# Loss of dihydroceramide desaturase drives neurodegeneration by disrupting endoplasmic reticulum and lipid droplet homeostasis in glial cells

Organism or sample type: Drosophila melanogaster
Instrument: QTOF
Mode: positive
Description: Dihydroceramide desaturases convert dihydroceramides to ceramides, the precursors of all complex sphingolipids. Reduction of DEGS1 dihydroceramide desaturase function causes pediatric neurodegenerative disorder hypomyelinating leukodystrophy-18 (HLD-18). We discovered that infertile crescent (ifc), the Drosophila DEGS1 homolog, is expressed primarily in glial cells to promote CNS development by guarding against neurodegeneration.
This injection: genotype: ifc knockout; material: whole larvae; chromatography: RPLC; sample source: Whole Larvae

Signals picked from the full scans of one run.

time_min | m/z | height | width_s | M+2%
14.80 | 783.505 | 2.0e3 | 12 | -
14.80 | 1521.534 | 1.5e3 | 7 | -
14.80 | 1148.773 | 2.4e3 | 10 | -
14.80 | 1125.272 | 1.5e3 | 12 | -
14.81 | 1146.267 | 1.8e3 | 11 | -
14.81 | 910.637 | 1.4e3 | 4 | -
14.82 | 1167.766 | 2.0e3 | 8 | -
14.82 | 799.514 | 1.7e3 | 15 | -
14.82 | 1562.027 | 1.7e3 | 6 | -
14.82 | 1185.272 | 1.6e3 | 7 | -
14.83 | 716.522 | 3.2e3 | 8 | -
14.83 | 853.477 | 2.3e3 | 9 | -
14.83 | 366.373 | 1.7e3 | 15 | -
14.83 | 772.503 | 1.3e3 | 8 | -
14.84 | 774.574 | 2.5e3 | 19 | -
14.84 | 860.644 | 2.0e3 | 18 | -
14.84 | 756.537 | 1.9e3 | 14 | -
14.84 | 1216.257 | 1.3e3 | 6 | -
14.84 | 110.009 | 1.3e3 | 15 | -
14.84 | 1147.767 | 1.2e3 | 7 | -
14.85 | 850.489 | 2.9e3 | 15 | -
14.85 | 1185.771 | 1.9e3 | 12 | -
14.85 | 866.499 | 1.5e3 | 6 | -
14.85 | 882.479 | 1.4e3 | 10 | -
14.85 | 1152.783 | 1.3e3 | 5 | -
14.85 | 799.952 | 1.5e3 | 6 | -
14.86 | 838.500 | 4.0e3 | 9 | -
14.87 | 760.495 | 4.3e3 | 7 | -
14.87 | 798.948 | 3.5e3 | 6 | -
14.87 | 584.524 | 2.5e3 | 7 | -
14.87 | 851.994 | 1.3e3 | 5 | -
14.87 | 775.577 | 1.2e3 | 12 | -
14.88 | 483.405 | 3.5e3 | 6 | -
14.88 | 764.520 | 1.5e3 | 6 | -
14.88 | 956.482 | 1.3e3 | 8 | -
14.88 | 104.107 | 1.3e3 | 9 | -
14.88 | 1468.037 | 1.3e3 | 5 | -
14.89 | 810.482 | 6.7e3 | 4 | -
14.89 | 771.500 | 4.3e3 | 15 | -
14.89 | 987.783 | 2.4e3 | 5 | -
14.89 | 951.467 | 1.8e3 | 9 | -
14.89 | 934.486 | 1.7e3 | 7 | -
14.89 | 839.503 | 1.4e3 | 8 | -
14.89 | 573.373 | 1.3e3 | 5 | -
14.89 | 883.482 | 1.2e3 | 7 | -
14.90 | 859.639 | 4.0e3 | 17 | -
14.90 | 851.492 | 2.2e3 | 14 | -
14.90 | 813.483 | 1.5e3 | 8 | -
14.90 | 888.494 | 6.6e3 | 9 | -
14.91 | 367.336 | 1.5e3 | 6 | -
14.91 | 123.085 | 1.3e3 | 5 | -
14.92 | 517.386 | 1.7e3 | 8 | -
14.93 | 512.430 | 2.4e3 | 7 | -
14.93 | 512.503 | 1.7e3 | 14 | -
14.94 | 740.015 | 2.1e3 | 9 | -
14.94 | 729.517 | 1.6e3 | 12 | -
14.94 | 85.051 | 1.4e3 | 13 | -
14.95 | 940.510 | 2.9e3 | 11 | -
14.95 | 57.070 | 1.7e3 | 12 | -
14.95 | 578.513 | 1.6e3 | 9 | -
14.95 | 858.587 | 1.5e3 | 3 | -
14.96 | 762.576 | 4.2e3 | 6 | -
14.96 | 873.486 | 3.2e3 | 7 | 22
14.96 | 1392.004 | 2.7e3 | 6 | 51
14.96 | 488.394 | 1.3e3 | 8 | -
14.97 | 742.479 | 6.4e3 | 8 | 23
14.97 | 420.321 | 1.7e3 | 15 | -
14.97 | 201.102 | 1.7e3 | 7 | -
14.98 | 1413.988 | 2.3e3 | 6 | 37
14.98 | 1497.000 | 1.8e3 | 6 | 46
14.98 | 736.505 | 1.6e3 | 8 | -
14.99 | 763.594 | 7.8e3 | 6 | -
14.99 | 879.496 | 5.4e3 | 7 | -
14.99 | 444.405 | 4.1e3 | 5 | -
14.99 | 936.652 | 3.1e3 | 7 | 20
14.99 | 131.111 | 1.9e3 | 12 | -
14.99 | 123.089 | 1.8e3 | 13 | -
14.99 | 113.081 | 1.4e3 | 13 | -
14.99 | 1518.980 | 1.3e3 | 5 | 42
14.99 | 520.436 | 1.3e3 | 10 | -
14.99 | 427.378 | 5.8e3 | 5 | -
14.99 | 749.579 | 3.6e3 | 6 | 22
14.99 | 447.346 | 2.6e3 | 15 | -
14.99 | 449.360 | 2.5e3 | 5 | -
14.99 | 528.499 | 2.0e3 | 5 | -
14.99 | 860.420 | 2.0e3 | 7 | -
14.99 | 514.483 | 1.6e3 | 5 | -
14.99 | 391.284 | 1.6e3 | 14 | -
14.99 | 922.637 | 1.2e3 | 9 | -
15.00 | 700.431 | 6.4e3 | 5 | 16
15.00 | 1323.943 | 3.3e3 | 5 | 39
15.00 | 1345.925 | 2.0e3 | 5 | -
15.00 | 88.087 | 1.8e3 | 14 | -
15.00 | 155.129 | 1.7e3 | 15 | -
15.00 | 239.225 | 1.6e3 | 8 | -
15.00 | 111.091 | 1.5e3 | 13 | -
15.00 | 504.353 | 1.3e3 | 10 | -
15.00 | 782.564 | 1.3e3 | 8 | -
15.00 | 317.241 | 1.2e3 | 8 | -
15.01 | 706.440 | 8.1e3 | 6 | 10
